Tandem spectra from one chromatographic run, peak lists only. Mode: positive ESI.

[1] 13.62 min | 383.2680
mz,intensity
103.0502,53
104.0528,5
105.0690,100
106.0705,61
122.0920,95
123.0948,18
192.1476,58
193.1453,53

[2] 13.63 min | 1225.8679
mz,intensity
355.2607,100
356.2627,29
373.2737,83
374.2801,21
391.2900,10
799.5711,6
817.5775,73
818.5851,45
819.5776,14

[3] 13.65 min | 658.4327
mz,intensity
105.0397,25
120.0770,100
250.1426,13
355.2519,37
356.2596,18
373.2755,37
391.2812,9
400.3543,35
401.3691,13
412.2882,16
428.2719,9
430.2816,13
465.2063,7
640.3743,8

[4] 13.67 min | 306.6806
mz,intensity
105.0679,100
112.0706,25
118.0675,16
120.0745,25
121.0670,14
122.0981,14
136.0726,14
255.0893,13
273.1551,17
287.1144,14
289.1796,20
290.1469,18
305.1129,14
305.1776,23

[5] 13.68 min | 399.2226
mz,intensity
96.0393,6
98.0903,100
99.0961,7
103.0489,8
105.0666,49
109.0421,4
122.0999,7
147.1132,5
262.1656,5
380.1440,7
381.2069,19
382.2152,9
397.2010,6
397.3273,11

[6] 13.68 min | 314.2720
mz,intensity
103.0516,17
105.0672,54
118.0519,11
124.0510,14
199.2439,15
269.0538,13
279.2237,14
296.2434,25
297.2544,25
298.0465,100
298.2482,11
299.1305,19
300.0719,13
312.1503,20

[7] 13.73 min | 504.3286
mz,intensity
103.0526,42
105.0628,100
107.0413,52
269.1356,51
283.0871,56
283.1698,51
300.1080,56
326.0858,66
374.1770,63
468.3111,46
486.3185,73
487.2520,51
502.2036,52
502.3185,48

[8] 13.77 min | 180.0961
mz,intensity
103.0477,29
105.0670,100
106.0709,15
122.0887,4

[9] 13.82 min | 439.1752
mz,intensity
105.0688,34
128.0500,10
129.0590,4
351.2326,9
353.2468,8
369.2460,18
371.2544,14
387.2600,9
402.2254,4
405.2536,4
422.1908,5
423.1941,5
437.2226,8
439.1737,100

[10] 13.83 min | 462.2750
mz,intensity
105.0649,10
136.0620,11
291.1965,14
329.0954,8
335.2344,17
353.2430,7
410.2690,12
428.2780,27
429.2741,5
444.2538,9
445.2570,5
446.2771,6
460.2416,5
462.2692,100

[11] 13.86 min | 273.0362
mz,intensity
91.0514,12
107.0052,5
107.0437,4
111.0752,7
111.9779,21
113.0721,5
114.0079,5
116.0472,100
129.9917,22
130.9885,5
131.9881,5
143.0752,5
144.0456,38
256.0167,6

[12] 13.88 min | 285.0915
mz,intensity
91.0447,9
96.0400,100
105.0625,8
108.0694,5
109.0287,4
110.0475,5
111.9778,15
129.9985,25
133.0938,6
171.9954,18
239.0871,9
265.1169,8
265.1849,5
268.0725,5

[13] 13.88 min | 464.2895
mz,intensity
105.0689,26
136.0634,11
291.1947,17
335.2355,21
353.2439,8
410.2656,20
411.2762,8
412.2863,11
428.2741,30
430.3017,6
444.2585,15
445.2534,13
446.2559,6
462.2684,100

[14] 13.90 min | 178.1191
mz,intensity
103.0516,14
105.0673,100
106.0697,11

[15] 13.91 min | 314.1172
mz,intensity
105.0603,30
124.0611,20
162.0527,8
185.1210,9
268.1104,100
269.1096,19
270.1055,8
295.1715,10
296.1020,57
297.1106,16
298.1139,9
303.0546,10
312.2668,15
314.1149,72

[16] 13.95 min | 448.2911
mz,intensity
95.0396,1
103.0436,1
105.0674,5
106.0697,1
109.0612,2
119.0269,1
136.0623,14
137.0499,1
277.2180,2
295.2335,2
429.2542,1
430.2793,4
446.2693,2
448.2896,100

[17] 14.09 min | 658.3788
mz,intensity
107.0821,7
109.0943,5
277.2136,46
295.2246,100
296.2270,8
313.2323,8
489.3524,6
658.3760,27

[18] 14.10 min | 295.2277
mz,intensity
91.0459,9
93.0622,10
95.0708,6
105.0647,32
106.0712,11
109.0959,6
111.0775,7
119.0780,9
125.0940,8
259.1983,9
260.2038,8
277.2137,100
278.2282,16
279.2077,7

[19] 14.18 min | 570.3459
mz,intensity
105.0343,80
337.2470,31
338.2574,11
394.2719,55
395.2834,14
412.2863,22
413.2896,13
516.3088,100
517.3101,25
534.3214,79
535.3134,26
552.3318,35
553.3315,15
568.2890,11

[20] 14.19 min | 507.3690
mz,intensity
91.0468,18
105.0663,83
107.0851,23
277.2116,100
284.0959,18
295.2283,80
332.0895,23
410.2819,15
428.2655,32
454.3261,14
471.3527,18
489.3563,26
490.3781,15
505.2508,28

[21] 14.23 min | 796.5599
mz,intensity
319.2339,9
337.2489,18
338.2479,11
412.2832,27
413.2797,14
430.2942,100
431.2973,57
432.3086,11
448.3020,39
449.3111,28
466.3159,98
467.3167,50
468.2053,9
468.3249,12

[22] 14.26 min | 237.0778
mz,intensity
103.0487,32
104.0573,4
105.0669,100
106.0655,8
122.0917,20

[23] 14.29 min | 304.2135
mz,intensity
99.0328,2
105.0671,9
106.0713,2
111.0509,3
119.0268,4
136.0577,11
139.0746,2
258.1476,2
260.1713,4
261.1181,2
263.1192,2
286.1813,2
287.1932,4
304.2150,100

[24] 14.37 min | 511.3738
mz,intensity
337.2486,26
338.2605,6
412.2813,100
413.2859,21
414.2873,4
430.2914,54
431.2941,18
448.3055,18
449.3064,6
466.3182,12

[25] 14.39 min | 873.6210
mz,intensity
337.2522,58
338.2528,46
355.2768,23
408.3076,24
409.3115,29
412.2849,49
413.2835,60
430.3022,26
431.2954,24
448.3059,21
449.3070,21
466.3148,88
467.3177,100
468.3205,36

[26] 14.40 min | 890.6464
mz,intensity
337.2530,44
338.2546,36
412.2826,81
413.2874,100
414.2894,37
431.2956,34
466.3103,77
467.3176,97
468.3212,43
483.3452,26
484.3444,27
874.6224,58
875.6212,71
876.6199,24

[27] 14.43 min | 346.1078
mz,intensity
254.0884,4
255.0923,4
275.1994,3
286.0741,4
287.0887,16
288.1015,6
291.1927,2
293.2047,4
298.0863,3
300.0974,5
310.0797,2
328.0842,5
329.0965,3
346.1069,100

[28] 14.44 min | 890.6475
mz,intensity
337.2500,32
338.2540,33
412.2822,75
413.2857,100
414.2897,38
430.2923,22
431.2958,31
466.3149,58
467.3188,69
468.3185,31
483.3362,21
484.3454,21
874.6202,45
875.6268,62

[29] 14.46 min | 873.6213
mz,intensity
337.2503,41
338.2548,37
355.2823,26
408.3075,35
409.3074,26
412.2822,61
413.2875,65
414.2850,23
431.2948,29
448.3038,26
449.3075,25
466.3129,88
467.3181,100
468.3219,34

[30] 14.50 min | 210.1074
mz,intensity
98.0482,10
102.0539,11
105.0633,23
114.0796,7
115.0509,100
116.0468,39
117.0527,49
118.0437,8
122.0935,7
128.0448,7
129.0779,7
130.0571,16
140.0460,10
143.0560,11

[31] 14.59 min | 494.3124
mz,intensity
105.0666,6
319.2410,8
337.2506,29
338.2530,8
412.2845,100
413.2830,28
414.2855,4
430.2932,19
431.2920,6
440.3159,9

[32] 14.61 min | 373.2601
mz,intensity
91.0511,10
105.0667,100
106.0692,43
107.0723,15
119.0772,13
275.2005,9
337.2578,27
353.2328,17
354.2595,11
355.2595,75
356.2730,15
357.2157,10
371.1617,10
371.2410,9

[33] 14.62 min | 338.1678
mz,intensity
96.0353,4
103.0520,15
105.0674,100
112.0383,9
121.0723,5
122.0912,5
322.1371,5
336.1745,16

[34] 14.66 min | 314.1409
mz,intensity
96.9979,4
99.0202,25
105.0614,12
115.0250,5
126.0342,23
268.1439,7
296.1264,100
297.1327,17
298.0297,11
298.1353,8
314.1399,84

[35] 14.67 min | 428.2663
mz,intensity
95.0767,4
105.0662,11
119.0317,6
136.0633,33
137.0484,5
275.2016,26
293.2026,25
294.2070,6
337.2495,5
355.2574,9
374.2727,5
412.2855,5
426.2762,4
428.2631,100

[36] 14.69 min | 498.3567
mz,intensity
98.0917,9
380.3282,39
381.3309,11
426.2566,4
444.2761,2
498.3546,100

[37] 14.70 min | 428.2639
mz,intensity
95.0725,5
105.0628,7
107.0542,5
136.0615,33
275.2003,19
277.2205,5
293.2175,16
354.2519,14
355.2499,6
372.2591,9
373.2666,6
412.2834,6
426.2470,6
428.2638,100

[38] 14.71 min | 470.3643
mz,intensity
98.0899,9
99.0953,2
105.0662,4
324.1408,2
338.2603,2
353.2407,2
364.3043,2
380.3297,47
381.3307,14
382.3363,4
398.3432,2
414.2864,3
415.3201,4
470.3575,100

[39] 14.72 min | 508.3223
mz,intensity
105.0637,17
293.2048,8
310.1248,15
319.2460,8
337.2465,23
338.2467,11
355.2619,8
365.1237,11
412.2831,100
413.2824,14
430.2859,34
448.2953,8
474.2412,10
506.2410,9

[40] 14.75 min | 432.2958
mz,intensity
105.0649,2
119.0356,1
135.0727,1
136.0618,14
137.0580,2
277.2024,2
283.1128,1
287.0883,1
291.1847,1
339.2708,1
386.1980,1
387.1850,1
430.2794,18
432.2925,100

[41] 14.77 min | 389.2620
mz,intensity
105.0671,17
271.2040,7
284.0983,9
293.2158,19
310.1071,6
335.2311,6
337.2432,7
353.2351,17
354.2690,6
370.1478,100
371.1448,34
371.2476,17
372.1413,9
372.2563,7

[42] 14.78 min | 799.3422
mz,intensity
324.1663,93
341.2428,100
342.1643,78
378.1142,45
390.1322,49
391.1333,50
406.2895,52
409.1923,50
410.2781,68
412.2853,68
430.2635,62
462.2708,45
520.1909,80
782.3236,70

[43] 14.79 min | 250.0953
mz,intensity
91.0468,9
101.0363,15
103.0562,13
104.0463,15
105.0659,9
119.0482,7
122.0919,11
128.0480,100
129.0445,41
146.0590,9
152.0678,7
178.0774,10
204.0784,9
205.0906,7

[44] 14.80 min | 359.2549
mz,intensity
105.0642,39
106.0690,22
107.0741,10
281.2158,8
323.2394,11
341.2475,100
342.2459,35

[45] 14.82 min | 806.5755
mz,intensity
323.2372,12
341.2462,100
342.2513,56
343.2596,10
359.2538,51
360.2658,14
377.2678,13
412.2983,58
413.3103,40
414.3052,9
771.5535,5
789.5427,33
790.5545,42
791.5485,14

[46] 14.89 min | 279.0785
mz,intensity
105.0650,5
122.0887,3
128.0464,8
129.0489,3
146.0602,3
169.0687,4
205.0748,8
233.0694,3
251.0815,28
252.0842,7
261.0633,14
262.0701,5
274.1029,3
279.0760,100

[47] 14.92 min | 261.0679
mz,intensity
93.0354,40
95.0811,28
97.0513,35
100.0677,100
101.0815,4
103.0582,19
111.0353,40
115.0513,82
126.0256,34
132.8563,11
150.9213,9
169.0728,31
259.1398,76

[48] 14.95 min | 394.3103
mz,intensity
91.0444,1
98.0904,9
105.0658,2
133.0993,1
377.1271,1
378.2735,1
379.2870,1
392.2898,3
394.3093,100

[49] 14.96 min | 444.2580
mz,intensity
103.0536,3
105.0659,47
106.0671,18
136.0626,5
288.0968,3
291.1862,7
371.2810,4
374.2061,4
379.2338,3
415.2117,3
425.1512,3
428.2622,5
442.2656,8
444.2602,100

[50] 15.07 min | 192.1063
mz,intensity
103.0503,27
105.0683,100
106.0704,17
122.0936,14

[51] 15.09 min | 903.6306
mz,intensity
337.2499,22
426.2979,14
427.3037,24
429.2983,85
430.2989,11
447.3084,57
480.3303,27
481.3323,44
482.3368,19
483.3287,68
484.3304,10
498.3604,15
500.3552,100
501.3571,15

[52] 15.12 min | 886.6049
mz,intensity
337.2516,60
412.2824,41
426.2983,41
427.3009,53
429.2929,73
445.3123,30
447.3084,55
462.3124,37
463.3242,37
466.3162,59
480.3331,66
481.3304,99
482.3383,39
483.3313,100

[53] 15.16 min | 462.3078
mz,intensity
105.0716,12
119.0659,6
136.0599,99
137.0534,8
291.1967,100
292.1960,16
335.2501,8
337.2489,16
426.2866,19
427.2858,12
444.2644,61
445.2599,32
446.2741,9
460.2876,12

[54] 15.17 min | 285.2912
mz,intensity
95.0767,2
96.0392,24
103.0461,2
103.1251,2
105.0608,4
109.0934,3
110.0643,3
121.1031,2
240.2387,6
255.1873,2
257.0690,2
267.1115,5
283.1700,2
285.2882,100

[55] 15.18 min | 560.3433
mz,intensity
105.0682,38
122.0934,30
291.1198,31
353.2430,26
355.2469,31
362.2123,60
363.2315,27
433.2899,46
461.2815,87
462.2843,49
484.1129,27
542.3163,32
558.2760,36
560.3451,100

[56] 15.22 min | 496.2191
mz,intensity
105.0703,9
280.1428,100
281.1396,15
308.1362,34
309.1424,7
337.2471,17
353.2426,5
426.3036,50
427.2902,24
444.3054,22
445.2961,48
446.3031,7
462.3158,16
463.3260,8

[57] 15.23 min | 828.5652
mz,intensity
307.2387,13
335.2379,15
353.2443,67
354.2462,11
369.2429,17
370.2483,12
371.2511,28
389.2740,34
407.2751,100
408.2824,27
422.2919,41
423.2912,25
424.3013,84
425.2980,18

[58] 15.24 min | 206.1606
mz,intensity
103.0501,24
105.0673,100
106.0702,11
122.0940,7

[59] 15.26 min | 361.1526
mz,intensity
98.0007,31
99.0114,18
105.0669,37
121.0258,16
126.0274,24
291.1078,63
291.2154,41
315.1479,23
324.2411,18
327.1918,16
341.1940,18
343.1147,24
345.1215,16
361.1505,100

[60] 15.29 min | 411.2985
mz,intensity
102.0863,8
103.0501,44
105.0698,100
106.0700,50
122.0937,88
123.0948,12
206.1627,67
207.1641,37

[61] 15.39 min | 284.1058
mz,intensity
91.0066,8
105.0640,13
113.0403,7
140.0443,61
141.0525,11
167.0601,28
185.0655,9
186.0928,9
214.0720,9
233.1554,8
238.0803,7
240.2252,14
282.1445,12
284.1028,100

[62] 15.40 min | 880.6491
mz,intensity
337.2582,34
338.2586,25
429.3048,87
430.3045,90
431.3156,24
447.3008,41
448.3246,30
449.3206,24
483.3270,80
484.3340,62
485.3352,29
500.3510,50
501.3622,100
502.3720,78

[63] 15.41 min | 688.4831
mz,intensity
105.0678,33
122.0906,12
284.1053,14
337.2538,7
429.2955,50
430.3023,14
431.3026,6
447.3092,100
448.3136,37
449.3118,9
465.3175,15
466.3139,6
483.3347,9
484.3310,5

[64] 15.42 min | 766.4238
mz,intensity
264.0999,13
284.1035,100
285.1029,32
286.1115,9
305.1387,7
318.2239,9
321.1029,6
353.0807,6
358.0974,18
376.0957,16
399.1199,15
505.3174,7
563.2374,46
764.4255,7

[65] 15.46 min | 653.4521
mz,intensity
105.0670,48
122.0933,19
321.2564,7
339.2706,8
414.2980,100
415.3003,23
430.2892,4
432.3094,51
433.3139,10
448.3004,4

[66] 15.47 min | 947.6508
mz,intensity
274.1309,23
414.2916,100
415.3014,50
429.2970,64
432.3130,68
433.3164,57
447.3087,34
448.3128,37
449.3066,24
466.3214,60
483.3447,50
484.3307,36
500.3288,82
501.3492,24

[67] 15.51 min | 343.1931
mz,intensity
103.0484,11
105.0665,100
106.0673,10
122.0948,7
268.0557,8
286.0616,13
291.1961,15
294.2179,6
307.1758,10
309.2136,4
325.0678,5
325.1835,14
327.2024,5

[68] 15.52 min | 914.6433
mz,intensity
316.1939,51
339.2712,56
364.1475,65
412.2769,52
414.3088,94
415.3277,52
416.3070,51
429.2945,61
432.3035,56
453.2203,70
466.3388,100
467.3044,96
468.1838,61
468.3248,72

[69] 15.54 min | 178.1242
mz,intensity
103.0487,20
105.0673,100
106.0697,10

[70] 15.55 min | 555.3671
mz,intensity
319.2440,5
337.2515,18
338.2547,5
355.2579,6
412.2823,100
413.2866,30
414.2898,4
430.2938,28
431.2951,10
448.3000,15
502.3160,7
520.3201,5
538.3332,4

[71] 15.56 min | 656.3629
mz,intensity
105.0680,10
266.0899,30
325.1736,8
326.1441,11
327.1428,8
328.1282,7
329.1617,6
353.2306,11
373.1520,7
374.1468,8
414.2986,22
415.3122,7
432.3271,11
656.3619,100

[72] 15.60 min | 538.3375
mz,intensity
105.0667,28
106.0713,5
319.2457,8
337.2511,28
338.2532,10
412.2845,100
413.2860,32
414.2873,6
430.2899,14
431.2958,4

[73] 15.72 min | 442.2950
mz,intensity
103.0475,16
105.0739,24
109.0634,17
120.0765,100
272.1736,21
277.2067,49
278.2037,15
293.2272,28
371.2503,44
372.2543,21
396.2826,52
424.1146,15
424.2656,15
426.2265,17

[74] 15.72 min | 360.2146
mz,intensity
103.0481,42
105.0656,22
106.0714,15
117.0696,11
120.0803,100
278.2084,10
285.1577,9
304.1337,10
307.2227,12
314.1315,81
315.1440,53
325.2136,15
343.1932,12
358.2248,26

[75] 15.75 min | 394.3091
mz,intensity
98.0911,4
103.0495,7
105.0669,100
122.0936,9
394.3097,48

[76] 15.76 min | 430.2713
mz,intensity
103.0502,16
105.0659,100
109.0950,14
116.0672,37
136.0637,54
277.2116,14
278.0931,22
379.1763,12
412.2883,13
413.3016,17
414.3061,16
415.1226,69
428.2565,37
430.2650,85

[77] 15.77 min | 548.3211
mz,intensity
105.0696,69
109.1103,56
116.0658,99
281.1796,69
291.1954,95
309.1971,90
337.2588,51
374.2043,53
376.1644,55
412.2812,70
413.2830,50
532.2852,64
546.2076,52
546.3387,100

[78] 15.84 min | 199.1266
mz,intensity
91.0463,13
94.0632,12
102.0452,15
103.0488,20
105.0660,17
107.0520,18
115.0496,46
116.0518,23
121.0723,100
122.0767,16
127.0518,12
128.0569,66
129.0662,18
139.0855,28

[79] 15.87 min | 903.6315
mz,intensity
319.2205,25
339.2495,25
382.2186,25
426.2877,85
427.3024,47
429.2942,35
445.3015,36
480.3238,90
481.3275,100
482.3384,77
483.3192,29
500.2796,73
502.3148,27
506.3390,46

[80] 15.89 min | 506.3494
mz,intensity
105.0677,4
107.0806,2
119.0819,2
321.2554,3
337.2560,3
339.2679,5
354.2824,4
470.3219,17
471.3323,5
472.3141,2
488.3311,17
489.3385,5
490.3201,2
506.3446,100

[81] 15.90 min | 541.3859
mz,intensity
470.3269,18
471.3249,7
488.3352,100
489.3374,34
490.3387,6
506.3442,34
507.3519,11

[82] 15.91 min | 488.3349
mz,intensity
105.0665,8
107.0803,9
289.1711,4
303.1387,4
328.1563,4
377.1298,5
396.1593,4
410.2681,5
416.2260,4
423.2920,4
470.1891,4
470.3106,8
486.2599,12
488.3327,100

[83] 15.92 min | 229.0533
mz,intensity
89.0328,40
90.0360,8
95.0849,8
103.0478,6
107.0788,11
109.0529,9
115.0468,18
116.0456,100
117.0461,16
125.0876,9
140.0430,13
144.0529,25
145.0468,8
146.0879,7

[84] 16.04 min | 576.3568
mz,intensity
91.0472,6
105.0646,11
111.0377,10
319.2313,10
337.2539,31
338.2494,6
376.2213,6
412.2843,100
413.2791,48
428.2869,7
430.2935,42
431.2899,8
448.3086,6
574.3266,10

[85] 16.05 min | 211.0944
mz,intensity
98.0496,4
105.0650,6
106.0725,5
115.0523,100
116.0563,12
139.0440,9
140.0474,21
141.0522,9

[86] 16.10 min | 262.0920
mz,intensity
95.0794,10
98.0058,5
99.0194,36
109.1011,5
112.0172,7
113.0226,12
126.0337,100
127.0361,11
262.0890,94

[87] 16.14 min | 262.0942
mz,intensity
95.0801,19
97.0045,8
99.0208,29
109.0979,16
113.0242,5
126.0356,100
127.0376,8
128.0343,4

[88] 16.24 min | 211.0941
mz,intensity
115.0514,100
116.0548,10
139.0510,4
140.0500,16
141.0547,5
169.0794,5

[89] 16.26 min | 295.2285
mz,intensity
91.0419,11
95.0783,19
105.0606,20
107.0782,15
109.0925,22
135.0587,12
135.1328,12
154.0585,10
165.1220,14
261.1386,11
267.1458,15
275.3299,13
277.2134,100
293.1419,14

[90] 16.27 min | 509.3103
mz,intensity
105.0626,18
337.2477,35
339.2642,21
355.2607,100
356.2656,24
373.2714,42
396.2878,53
397.2836,18
414.2890,24
438.2933,12
456.3144,16
459.2852,12
471.3159,31
472.3184,15

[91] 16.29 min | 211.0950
mz,intensity
115.0514,100
116.0523,13
139.0529,7
140.0482,31
141.0533,9
142.0627,6
167.0613,4
168.0682,7
169.0775,13
211.0953,5

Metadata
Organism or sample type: Niallia circulans
Acquired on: micrOTOF-Q II
Preparation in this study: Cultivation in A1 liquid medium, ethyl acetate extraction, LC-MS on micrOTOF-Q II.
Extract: ethyl acetate
Medium: A1 liquid medium
Material: culture extract
Title: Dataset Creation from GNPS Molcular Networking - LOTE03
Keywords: Marine, Bacteria
